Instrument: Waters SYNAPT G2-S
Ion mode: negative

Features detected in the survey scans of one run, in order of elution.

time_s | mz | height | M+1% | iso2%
624 | 146.923 | 5.0e2 | - | -
624 | 200.859 | 3.8e2 | - | -
624 | 425.259 | 3.5e2 | - | -
624 | 187.942 | 3.4e2 | - | -
625 | 379.157 | 6.5e2 | - | -
625 | 145.941 | 2.7e2 | - | -
625 | 189.930 | 2.3e2 | - | -
625 | 433.190 | 2.3e2 | - | -
625 | 788.543 | 1.9e2 | - | -
626 | 926.732 | 3.9e2 | - | -
626 | 397.225 | 3.4e2 | - | -
626 | 923.718 | 3.0e2 | - | -
626 | 950.742 | 2.2e2 | - | -
626 | 190.927 | 2.0e2 | - | -
628 | 717.581 | 3.2e2 | - | -
628 | 351.221 | 3.0e2 | - | -
628 | 975.756 | 2.5e2 | - | -
628 | 255.232 | 1.5e2 | - | -
629 | 297.243 | 5.5e2 | - | -
629 | 158.046 | 2.5e2 | - | -
629 | 693.541 | 2.0e2 | - | -
629 | 217.853 | 1.4e2 | - | -
629 | 266.151 | 4.0e2 | - | -
629 | 330.901 | 4.0e2 | - | -
630 | 144.923 | 5.6e2 | - | -
630 | 248.958 | 5.5e2 | - | -
630 | 397.229 | 4.1e2 | - | -
630 | 187.096 | 2.6e2 | - | -
630 | 801.487 | 1.8e2 | - | -
631 | 817.516 | 3.7e2 | - | -
631 | 307.159 | 2.1e2 | - | -
633 | 293.183 | 5.9e2 | - | -
633 | 174.956 | 4.4e2 | - | -
633 | 340.201 | 3.3e2 | - | -
633 | 138.019 | 2.0e2 | - | -
634 | 953.748 | 3.1e2 | - | -
634 | 925.736 | 3.0e2 | - | -
634 | 978.793 | 2.6e2 | - | -
634 | 267.141 | 2.1e2 | - | -
634 | 150.915 | 1.7e2 | - | -
635 | 146.939 | 2.6e2 | - | -
635 | 767.499 | 1.9e2 | - | -
637 | 557.332 | 3.5e2 | - | -
637 | 251.202 | 2.2e2 | - | -
637 | 187.098 | 2.0e2 | - | -
638 | 979.781 | 3.4e2 | - | -
640 | 277.215 | 2.8e2 | - | -
640 | 384.936 | 2.3e2 | - | -
640 | 283.079 | 1.9e2 | - | -
640 | 745.458 | 1.8e2 | - | -
641 | 817.505 | 4.8e2 | 53 | -
641 | 747.506 | 3.6e2 | - | -
641 | 277.218 | 3.1e2 | - | -
641 | 923.699 | 3.1e2 | - | -
641 | 907.700 | 3.1e2 | - | -
641 | 800.505 | 2.9e2 | - | -
641 | 926.724 | 2.6e2 | - | -
641 | 328.065 | 2.1e2 | - | -
642 | 950.742 | 4.3e2 | - | -
642 | 783.487 | 3.2e2 | - | -
642 | 104.929 | 2.5e2 | - | -
642 | 297.242 | 2.2e2 | - | -
642 | 176.859 | 1.9e2 | - | -
642 | 409.245 | 1.7e2 | - | -
643 | 138.019 | 2.5e2 | - | -
643 | 841.496 | 2.4e2 | - | -
643 | 967.731 | 2.3e2 | - | -
643 | 145.943 | 2.2e2 | - | -
644 | 325.199 | 4.1e2 | - | -
644 | 844.744 | 3.8e2 | - | -
644 | 242.177 | 3.0e2 | - | -
644 | 645.532 | 3.0e2 | - | -
644 | 443.304 | 2.4e2 | - | -
644 | 953.783 | 2.0e2 | - | -
644 | 949.703 | 1.5e2 | - | -
645 | 353.203 | 4.0e2 | - | -
645 | 842.542 | 3.0e2 | - | -
645 | 136.892 | 2.5e2 | - | -
645 | 834.718 | 2.4e2 | - | -
646 | 449.326 | 4.5e2 | - | -
646 | 805.625 | 3.6e2 | - | -
646 | 818.496 | 2.5e2 | - | -
646 | 171.947 | 2.3e2 | - | -
646 | 335.226 | 1.9e2 | - | -
647 | 106.041 | 6.1e2 | - | -
647 | 852.515 | 4.1e2 | - | -
647 | 795.531 | 3.6e2 | - | -
647 | 190.929 | 3.2e2 | - | -
648 | 337.203 | 5.0e2 | - | -
648 | 180.976 | 2.4e2 | - | -
648 | 926.710 | 2.0e2 | - | -
648 | 355.157 | 2.0e2 | - | -
649 | 433.191 | 2.9e2 | - | -
650 | 327.255 | 3.6e2 | - | -
650 | 801.508 | 3.6e2 | - | -
650 | 293.210 | 2.4e2 | - | -
651 | 983.597 | 6.6e2 | 79 | -
651 | 174.864 | 3.7e2 | - | -
651 | 412.867 | 2.1e2 | - | -
651 | 354.828 | 1.7e2 | - | -
